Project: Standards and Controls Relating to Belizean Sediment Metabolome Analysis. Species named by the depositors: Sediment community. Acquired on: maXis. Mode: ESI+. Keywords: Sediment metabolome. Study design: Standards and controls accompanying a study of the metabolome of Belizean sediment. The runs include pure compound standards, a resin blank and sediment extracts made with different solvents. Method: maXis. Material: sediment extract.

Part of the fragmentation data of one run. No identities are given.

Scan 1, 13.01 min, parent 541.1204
80.9452 ... 3
150.0480 ... 2
196.8612 ... 2
281.2989 ... 3
282.2874 ... 4
283.2851 ... 5
299.0576 ... 4
300.0616 ... 2
301.0578 ... 7
346.9733 ... 3
373.1557 ... 2
386.8828 ... 2
505.1074 ... 5
521.1362 ... 5
538.1589 ... 4
538.5366 ... 5
539.1642 ... 3
541.1211 ... 100

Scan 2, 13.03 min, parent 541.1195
147.0639 ... 2
149.0427 ... 1
169.0509 ... 1
281.2911 ... 1
282.2712 ... 3
283.0531 ... 1
283.2778 ... 3
299.0623 ... 4
300.0626 ... 3
301.0608 ... 3
417.0359 ... 2
505.1022 ... 2
506.1029 ... 2
521.1299 ... 3
538.5369 ... 4
539.1667 ... 2
539.5429 ... 2
541.1199 ... 100

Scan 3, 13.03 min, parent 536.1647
149.0429 ... 19
150.0444 ... 14
167.0542 ... 12
281.0500 ... 33
281.2961 ... 16
282.0508 ... 10
282.2804 ... 66
299.0598 ... 100
300.0578 ... 23
301.0603 ... 15
344.9756 ... 13
415.0294 ... 14
416.0413 ... 13
503.1037 ... 30
504.1072 ... 19
505.1030 ... 17
519.1370 ... 34
536.1627 ... 29

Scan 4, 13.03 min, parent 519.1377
149.0424 ... 44
167.0497 ... 22
225.0409 ... 13
265.0260 ... 11
281.0502 ... 27
283.0298 ... 16
299.0637 ... 100
300.0636 ... 27
301.0613 ... 11
344.9804 ... 17
345.9772 ... 16
346.9684 ... 10
359.0257 ... 21
360.0396 ... 9
415.0356 ... 24
416.0322 ... 14
503.1069 ... 37
504.1014 ... 15

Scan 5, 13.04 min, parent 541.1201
281.3015 ... 1
282.0460 ... 1
282.2790 ... 4
283.2785 ... 2
299.0602 ... 3
299.3006 ... 1
300.0640 ... 2
301.0591 ... 3
346.9759 ... 1
417.0379 ... 2
505.1023 ... 2
506.0979 ... 2
521.1351 ... 4
523.1384 ... 1
538.1660 ... 4
538.5363 ... 4
539.1599 ... 2
541.1196 ... 100

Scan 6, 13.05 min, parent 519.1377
149.0444 ... 20
150.0460 ... 10
167.0546 ... 16
223.0617 ... 13
225.0405 ... 13
239.0941 ... 10
281.0474 ... 37
282.0519 ... 12
283.0298 ... 21
299.0602 ... 100
300.0622 ... 19
301.0582 ... 21
326.9680 ... 16
344.9748 ... 23
345.9827 ... 9
415.0385 ... 20
503.1082 ... 37
504.1068 ... 17

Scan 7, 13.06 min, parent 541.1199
167.0531 ... 1
282.2803 ... 2
283.2825 ... 1
299.0605 ... 2
300.0612 ... 1
301.0592 ... 3
302.0620 ... 1
346.9677 ... 1
417.0338 ... 1
505.1044 ... 4
506.1025 ... 1
521.1362 ... 3
522.1398 ... 2
538.1632 ... 3
538.5390 ... 3
539.1621 ... 2
539.5374 ... 1
541.1202 ... 100

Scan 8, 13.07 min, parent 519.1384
147.0642 ... 9
149.0420 ... 18
167.0537 ... 16
223.0612 ... 7
225.0412 ... 10
239.0925 ... 9
281.0499 ... 30
282.0517 ... 9
283.0296 ... 10
299.0605 ... 100
300.0624 ... 20
301.0574 ... 14
344.9761 ... 11
359.0286 ... 14
415.0336 ... 20
416.0349 ... 8
503.1077 ... 29
504.1052 ... 10

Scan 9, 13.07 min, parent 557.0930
161.0968 ... 2
192.1084 ... 2
242.8460 ... 2
248.9929 ... 1
253.2700 ... 2
254.8223 ... 2
283.2631 ... 2
319.2874 ... 2
342.7700 ... 2
347.7942 ... 2
372.7275 ... 2
373.0937 ... 2
473.4001 ... 1
497.0646 ... 2
544.1917 ... 2
554.5078 ... 1
555.3250 ... 3
557.0916 ... 100

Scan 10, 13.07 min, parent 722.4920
251.0433 ... 14
327.0775 ... 36
328.0833 ... 11
383.1392 ... 29
439.2000 ... 37
495.2674 ... 68
496.2743 ... 20
551.3271 ... 53
552.3339 ... 18
553.3274 ... 8
607.3963 ... 41
608.3859 ... 16
663.4531 ... 100
664.4558 ... 34
665.4613 ... 12
666.4479 ... 6
685.4348 ... 42
686.4409 ... 9

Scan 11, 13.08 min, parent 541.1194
149.0428 ... 2
281.0464 ... 1
282.2794 ... 4
283.2795 ... 2
299.0632 ... 1
300.0610 ... 3
301.0586 ... 5
302.0627 ... 1
417.0330 ... 1
505.1040 ... 3
506.1020 ... 2
521.1369 ... 4
522.1403 ... 1
538.1619 ... 3
538.5409 ... 6
539.1642 ... 2
539.5396 ... 1
541.1196 ... 100

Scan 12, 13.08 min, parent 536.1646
147.0647 ... 12
149.0429 ... 21
167.0552 ... 14
239.0930 ... 15
281.0504 ... 30
282.2777 ... 53
299.0602 ... 100
299.3037 ... 10
300.0613 ... 27
301.0588 ... 13
344.9744 ... 20
359.0274 ... 14
415.0345 ... 16
503.1075 ... 24
504.1089 ... 12
519.1376 ... 19
520.1383 ... 9
536.1649 ... 21

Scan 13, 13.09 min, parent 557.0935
85.1002 ... 1
140.0672 ... 2
140.9025 ... 1
184.8880 ... 1
233.1915 ... 1
252.0916 ... 1
252.2644 ... 2
278.8542 ... 1
282.2833 ... 2
291.1562 ... 2
348.7832 ... 1
403.7324 ... 1
441.1654 ... 2
519.4755 ... 1
536.4933 ... 2
546.8943 ... 1
554.3961 ... 1
557.0939 ... 100

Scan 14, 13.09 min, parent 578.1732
149.0452 ... 19
167.0544 ... 16
225.0469 ... 11
239.0921 ... 15
281.0502 ... 34
282.0531 ... 9
283.0272 ... 13
299.0604 ... 100
300.0594 ... 26
301.0544 ... 9
344.9751 ... 20
359.0220 ... 10
415.0388 ... 19
503.1060 ... 60
504.1052 ... 19
505.1010 ... 18
519.1392 ... 37
520.1405 ... 15

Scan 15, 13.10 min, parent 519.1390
147.0640 ... 6
149.0444 ... 19
167.0536 ... 16
223.0622 ... 8
239.0927 ... 8
281.0488 ... 21
299.0606 ... 100
300.0617 ... 23
301.0593 ... 13
344.9733 ... 9
359.0295 ... 9
415.0362 ... 25
416.0370 ... 10
417.0348 ... 6
503.1064 ... 43
504.1065 ... 16
505.1055 ... 13
519.1367 ... 8

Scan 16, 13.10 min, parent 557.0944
80.9435 ... 2
82.9425 ... 1
133.0882 ... 2
146.9969 ... 2
198.8651 ... 1
223.1104 ... 2
282.2723 ... 2
327.0904 ... 2
390.3260 ... 2
414.8013 ... 2
421.7353 ... 2
428.7218 ... 2
447.2976 ... 2
473.3231 ... 2
486.7216 ... 2
487.7594 ... 1
554.2151 ... 1
557.0925 ... 100

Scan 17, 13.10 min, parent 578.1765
147.0654 ... 16
149.0439 ... 35
167.0543 ... 23
225.0434 ... 20
281.0505 ... 39
282.0483 ... 18
299.0601 ... 100
300.0625 ... 37
326.9641 ... 17
344.9735 ... 24
359.0330 ... 18
415.0341 ... 23
503.1038 ... 55
504.1050 ... 20
505.1030 ... 15
519.1395 ... 43
520.1388 ... 27
521.1337 ... 15

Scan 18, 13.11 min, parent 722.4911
115.0744 ... 6
232.1121 ... 6
249.8297 ... 6
283.1755 ... 6
327.0814 ... 12
383.1410 ... 27
439.1954 ... 27
440.2115 ... 10
495.2695 ... 35
496.2711 ... 10
551.3257 ... 65
552.3295 ... 18
607.3911 ... 37
663.4524 ... 100
664.4520 ... 38
665.4507 ... 12
666.4663 ... 8
685.4294 ... 31

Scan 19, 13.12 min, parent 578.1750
149.0420 ... 28
167.0540 ... 12
239.0942 ... 24
281.0509 ... 45
299.0594 ... 96
300.0595 ... 44
301.0574 ... 20
326.9745 ... 15
344.9753 ... 18
359.0328 ... 12
416.0368 ... 14
503.1042 ... 100
504.1087 ... 46
505.0976 ... 32
506.0980 ... 15
519.1426 ... 61
520.1398 ... 29
521.1383 ... 37

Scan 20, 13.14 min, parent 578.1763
117.0907 ... 11
147.0650 ... 17
149.0475 ... 30
225.0439 ... 20
240.0975 ... 22
281.0490 ... 41
283.0284 ... 14
299.0596 ... 100
300.0602 ... 27
326.9680 ... 18
344.9734 ... 21
359.0244 ... 12
415.0404 ... 23
503.1068 ... 43
505.1022 ... 14
519.1380 ... 37
520.1338 ... 14
521.1407 ... 17

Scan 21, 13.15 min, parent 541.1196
167.0534 ... 2
281.2953 ... 2
282.2795 ... 10
283.0501 ... 2
283.2806 ... 9
299.0599 ... 5
300.0609 ... 3
301.0583 ... 6
302.0657 ... 2
417.0331 ... 2
505.1024 ... 4
506.1012 ... 2
521.1357 ... 4
538.1671 ... 5
538.5403 ... 12
539.1639 ... 3
539.5399 ... 2
541.1198 ... 100

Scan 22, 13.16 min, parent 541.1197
281.2961 ... 2
282.2792 ... 19
283.2812 ... 18
299.0650 ... 2
299.3082 ... 4
300.0629 ... 3
300.3040 ... 2
301.0631 ... 6
362.0280 ... 2
417.0311 ... 3
505.1097 ... 4
506.1107 ... 3
521.1355 ... 4
522.1342 ... 4
538.1649 ... 3
538.5376 ... 21
539.5393 ... 4
541.1204 ... 100

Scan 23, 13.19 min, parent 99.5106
74.9336 ... 10
78.9966 ... 9
88.0025 ... 60
89.0007 ... 26
90.9418 ... 6
96.9874 ... 10
97.0080 ... 100
98.0065 ... 52

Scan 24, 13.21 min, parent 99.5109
78.9973 ... 13
82.9945 ... 13
83.9955 ... 9
87.0038 ... 16
88.0031 ... 71
96.0093 ... 13
97.0078 ... 100
97.0951 ... 11
97.9991 ... 24

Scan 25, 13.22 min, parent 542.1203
149.0454 ... 5
176.9601 ... 3
210.0316 ... 5
227.0349 ... 4
282.2791 ... 7
283.2831 ... 11
284.0340 ... 3
300.0529 ... 11
301.0546 ... 6
302.0567 ... 5
417.0326 ... 4
480.7677 ... 4
506.1089 ... 10
522.1382 ... 5
539.1646 ... 15
539.5350 ... 9
540.1143 ... 4
542.1196 ... 100

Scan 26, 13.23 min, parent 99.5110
74.9352 ... 4
78.9979 ... 24
84.0016 ... 12
87.0016 ... 6
88.0022 ... 47
93.9153 ... 6
97.0069 ... 100
98.0017 ... 19

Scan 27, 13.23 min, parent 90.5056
75.9429 ... 6
78.9983 ... 10
86.9621 ... 8
87.0020 ... 59
87.0995 ... 4
88.0031 ... 100
88.0689 ... 11
89.0028 ... 35

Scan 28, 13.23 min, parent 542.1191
150.0416 ... 3
282.2804 ... 3
283.2887 ... 6
284.0564 ... 2
300.3097 ... 3
301.0382 ... 3
301.0612 ... 2
302.0644 ... 6
347.9861 ... 3
417.0298 ... 2
506.1139 ... 10
507.1100 ... 4
522.1337 ... 6
524.1275 ... 3
539.1349 ... 2
539.5379 ... 8
540.1627 ... 3
542.1196 ... 100

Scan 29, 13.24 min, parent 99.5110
77.9992 ... 6
78.9973 ... 22
87.0026 ... 34
88.0026 ... 78
89.8933 ... 6
91.0037 ... 8
96.0076 ... 26
97.0088 ... 100
97.1212 ... 13
98.0066 ... 19

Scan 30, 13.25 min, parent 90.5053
77.9967 ... 4
78.9070 ... 4
78.9980 ... 17
87.0021 ... 75
88.0034 ... 100
88.0972 ... 4
88.9998 ... 17

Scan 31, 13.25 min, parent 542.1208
149.0448 ... 5
149.0610 ... 5
227.0120 ... 5
282.2729 ... 4
283.2967 ... 7
300.0584 ... 6
300.0828 ... 5
301.0559 ... 11
302.0605 ... 5
303.0576 ... 7
418.0371 ... 7
506.1083 ... 7
507.1043 ... 6
508.1012 ... 5
522.1324 ... 9
539.1584 ... 11
539.5366 ... 5
542.1219 ... 100

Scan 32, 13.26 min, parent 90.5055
78.0260 ... 4
78.9981 ... 15
82.0103 ... 3
82.9942 ... 5
83.9971 ... 6
87.0023 ... 100
88.0025 ... 87
89.0003 ... 18

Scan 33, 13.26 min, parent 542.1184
151.0383 ... 5
223.0708 ... 6
225.0706 ... 4
282.2780 ... 7
284.2797 ... 8
301.0611 ... 12
302.0699 ... 4
346.9887 ... 4
480.3557 ... 4
506.1126 ... 9
507.0966 ... 4
522.1354 ... 12
523.1312 ... 4
539.1571 ... 15
539.5510 ... 6
540.1442 ... 7
540.1687 ... 7
542.1212 ... 100

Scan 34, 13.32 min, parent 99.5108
77.9971 ... 21
78.9905 ... 7
79.9933 ... 8
87.0035 ... 100
87.9875 ... 6
88.0035 ... 42
89.9515 ... 5
96.0078 ... 75
97.0083 ... 83
97.9619 ... 9
98.0045 ... 23

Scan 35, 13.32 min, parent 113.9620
80.9982 ... 2
89.9486 ... 3
89.9981 ... 3
90.9460 ... 30
92.9454 ... 2
99.9408 ... 1
100.0025 ... 2
100.9424 ... 4
101.0120 ... 2
102.0117 ... 5
102.9411 ... 3
108.0167 ... 3
108.9536 ... 5
109.9597 ... 2
113.9621 ... 100

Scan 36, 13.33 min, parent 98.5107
77.9988 ... 44
78.0601 ... 8
78.9964 ... 18
87.0025 ... 100
87.0665 ... 6
88.0040 ... 47
88.9651 ... 5
89.0065 ... 5
90.0087 ... 11
91.9871 ... 7
95.0103 ... 7
95.9929 ... 9
96.0081 ... 62
97.0075 ... 46

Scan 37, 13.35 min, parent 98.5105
77.9958 ... 21
81.9576 ... 8
84.0025 ... 9
86.0106 ... 9
87.0019 ... 100
88.0059 ... 14
90.0049 ... 8
90.9473 ... 11
95.0099 ... 9
96.0078 ... 71
96.9914 ... 6
97.0078 ... 22

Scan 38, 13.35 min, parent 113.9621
74.9358 ... 1
80.9945 ... 1
89.9510 ... 1
90.9456 ... 25
95.0861 ... 1
99.9461 ... 1
100.9419 ... 7
108.0059 ... 1
108.9577 ... 3
113.9618 ... 100

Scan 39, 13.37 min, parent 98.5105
77.9974 ... 26
86.0059 ... 11
86.9384 ... 3
87.0029 ... 100
87.0868 ... 2
87.1201 ... 4
88.0054 ... 12
88.0193 ... 6
90.9482 ... 7
95.0099 ... 3
96.0084 ... 87

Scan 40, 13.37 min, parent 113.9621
74.9367 ... 1
90.0023 ... 1
90.9459 ... 29
90.9974 ... 1
91.9472 ... 1
99.0020 ... 1
99.9466 ... 1
100.9420 ... 10
101.9417 ... 1
103.9334 ... 1
108.9561 ... 2
109.9563 ... 1
113.9623 ... 100

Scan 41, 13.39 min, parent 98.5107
77.9981 ... 19
78.9976 ... 3
82.9962 ... 2
86.0050 ... 10
87.0026 ... 100
87.0847 ... 4
88.0023 ... 5
88.9510 ... 5
90.9450 ... 6
95.0104 ... 1
96.0078 ... 54
97.0078 ... 6

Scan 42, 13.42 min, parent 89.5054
77.9975 ... 28
86.0054 ... 11
87.0024 ... 100
88.0021 ... 3

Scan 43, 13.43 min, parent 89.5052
76.9998 ... 1
77.9974 ... 12
81.9979 ... 1
82.9960 ... 3
85.0188 ... 1
86.0051 ... 5
87.0028 ... 100
88.0029 ... 2

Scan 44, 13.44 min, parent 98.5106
77.9969 ... 35
82.9965 ... 9
86.0058 ... 10
87.0026 ... 100
88.0061 ... 3
88.9519 ... 4
90.9851 ... 3
96.0071 ... 93

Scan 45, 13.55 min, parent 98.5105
87.0033 ... 100
88.0019 ... 16
90.9465 ... 6
95.0098 ... 9
96.0076 ... 54
97.0090 ... 18

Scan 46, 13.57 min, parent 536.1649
147.0641 ... 15
167.0526 ... 26
281.0479 ... 30
282.0505 ... 16
283.0290 ... 9
283.0443 ... 12
299.0610 ... 85
300.0605 ... 32
301.0551 ... 27
344.9802 ... 24
415.0302 ... 20
503.1120 ... 66
504.1081 ... 29
505.1026 ... 15
519.1391 ... 47
520.1403 ... 27
521.1359 ... 9
536.1680 ... 100

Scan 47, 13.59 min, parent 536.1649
147.0630 ... 37
149.0429 ... 21
150.0428 ... 11
167.0543 ... 27
281.0489 ... 22
299.0612 ... 100
300.0599 ... 47
301.0556 ... 22
302.0688 ... 17
415.0371 ... 28
503.1085 ... 94
504.1115 ... 19
505.0933 ... 25
507.1026 ... 12
519.1409 ... 77
520.1343 ... 27
521.1207 ... 11
536.1627 ... 53

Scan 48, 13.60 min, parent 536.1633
80.9463 ... 10
149.0392 ... 17
167.0518 ... 23
281.0522 ... 28
283.0305 ... 10
299.0586 ... 100
300.0638 ... 23
301.0599 ... 10
344.9760 ... 22
359.0265 ... 12
415.0356 ... 19
417.0298 ... 13
503.1058 ... 61
504.1039 ... 25
519.1488 ... 37
520.1398 ... 18
521.1452 ... 24
536.1613 ... 48

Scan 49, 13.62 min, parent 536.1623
225.0428 ... 12
281.0486 ... 13
282.0479 ... 12
283.0265 ... 13
283.0452 ... 12
299.0584 ... 100
300.0612 ... 25
301.0511 ... 11
344.9803 ... 20
359.0274 ... 18
415.0345 ... 28
417.0342 ... 11
503.1081 ... 44
504.1052 ... 34
519.1351 ... 39
520.1323 ... 11
521.1331 ... 12
536.1637 ... 55

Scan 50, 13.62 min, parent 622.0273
207.9875 ... 8
241.9480 ... 8
246.9168 ... 10
290.9424 ... 10
294.9424 ... 8
308.7727 ... 11
327.2350 ... 8
352.9281 ... 8
353.9476 ... 9
368.0103 ... 9
393.9658 ... 10
415.9678 ... 10
435.5133 ... 8
468.7141 ... 9
540.0356 ... 8
585.5816 ... 8
601.1096 ... 8
622.0238 ... 100

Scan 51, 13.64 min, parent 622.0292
164.9607 ... 8
183.9526 ... 10
228.9716 ... 10
246.9200 ... 9
271.9276 ... 10
287.9495 ... 11
311.9471 ... 15
330.7549 ... 8
413.9718 ... 10
444.8000 ... 10
455.9810 ... 22
473.8264 ... 10
488.1926 ... 11
524.6016 ... 11
572.6976 ... 14
576.8400 ... 13
619.5779 ... 15
622.0339 ... 100

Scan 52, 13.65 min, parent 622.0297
80.9466 ... 6
125.9910 ... 7
221.9272 ... 5
241.9458 ... 7
243.9386 ... 5
247.9311 ... 12
249.9141 ... 6
274.9339 ... 17
286.0148 ... 7
287.9501 ... 6
315.0027 ... 9
351.9584 ... 8
368.8369 ... 6
380.8815 ... 6
433.9724 ... 8
436.8262 ... 6
558.0343 ... 6
622.0294 ... 100

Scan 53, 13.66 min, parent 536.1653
147.0624 ... 16
149.0436 ... 19
167.0562 ... 13
223.0639 ... 26
267.0002 ... 15
281.0489 ... 48
299.0579 ... 100
300.0609 ... 33
326.9611 ... 18
344.9805 ... 20
415.0385 ... 20
503.1052 ... 51
504.1092 ... 23
505.0958 ... 27
519.1401 ... 53
520.1317 ... 31
521.1428 ... 23
536.1662 ... 62

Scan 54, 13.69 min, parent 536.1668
147.0641 ... 30
167.0530 ... 21
281.0519 ... 14
282.0403 ... 12
299.0589 ... 99
300.0640 ... 29
301.0582 ... 19
326.9558 ... 14
344.9687 ... 15
359.0365 ... 11
415.0342 ... 20
503.1046 ... 100
504.1101 ... 16
505.0992 ... 14
519.1349 ... 71
520.1428 ... 21
521.1443 ... 9
536.1639 ... 73

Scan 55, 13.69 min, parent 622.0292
138.0468 ... 7
170.9678 ... 5
190.9464 ... 8
198.1162 ... 9
201.0292 ... 6
289.9351 ... 6
291.9426 ... 7
306.9735 ... 7
385.0136 ... 5
390.0421 ... 5
408.0250 ... 5
413.9673 ... 7
419.7996 ... 5
436.6724 ... 5
538.7072 ... 5
539.9962 ... 11
542.8233 ... 5
622.0222 ... 100

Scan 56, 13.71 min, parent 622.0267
225.1950 ... 9
228.9043 ... 6
254.1213 ... 10
291.9365 ... 9
310.9483 ... 7
331.9483 ... 8
378.8820 ... 8
379.8820 ... 8
386.7218 ... 6
421.1802 ... 6
436.7773 ... 6
437.3619 ... 6
439.7358 ... 6
465.1450 ... 6
490.0868 ... 6
514.8859 ... 7
541.0074 ... 7
622.0266 ... 100

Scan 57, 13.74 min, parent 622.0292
80.9456 ... 12
119.0841 ... 7
169.0940 ... 5
184.9561 ... 5
212.9141 ... 4
222.9601 ... 4
243.9382 ... 4
245.9366 ... 4
274.9300 ... 5
285.9377 ... 6
393.9886 ... 8
406.7139 ... 4
411.9807 ... 6
455.9796 ... 9
478.0370 ... 7
494.0009 ... 5
540.0208 ... 5
622.0296 ... 100

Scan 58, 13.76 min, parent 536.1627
149.0550 ... 18
165.0768 ... 13
167.0569 ... 11
239.0925 ... 17
281.0477 ... 32
282.0480 ... 13
299.0352 ... 11
299.0624 ... 100
300.0652 ... 30
359.0282 ... 18
362.0368 ... 11
415.0450 ... 22
503.1099 ... 37
505.1013 ... 18
519.1389 ... 51
520.1295 ... 14
521.1302 ... 18
536.1635 ... 44

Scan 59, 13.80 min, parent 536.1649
147.0636 ... 21
149.0418 ... 27
149.0608 ... 25
167.0567 ... 20
207.0366 ... 22
225.0480 ... 40
281.0463 ... 30
282.0475 ... 52
283.0281 ... 21
297.0893 ... 20
299.0583 ... 100
300.0727 ... 20
344.9677 ... 45
359.0293 ... 23
416.0401 ... 20
503.1071 ... 43
520.1283 ... 24
536.1650 ... 81

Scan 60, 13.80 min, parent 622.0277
165.9346 ... 7
177.9521 ... 6
183.9812 ... 7
230.9206 ... 8
246.9221 ... 6
289.1518 ... 11
299.0549 ... 6
316.7723 ... 6
329.9643 ... 7
331.9561 ... 13
378.8848 ... 8
379.3697 ... 10
413.9669 ... 8
418.7383 ... 7
436.9845 ... 8
441.7806 ... 7
540.0099 ... 11
622.0245 ... 100
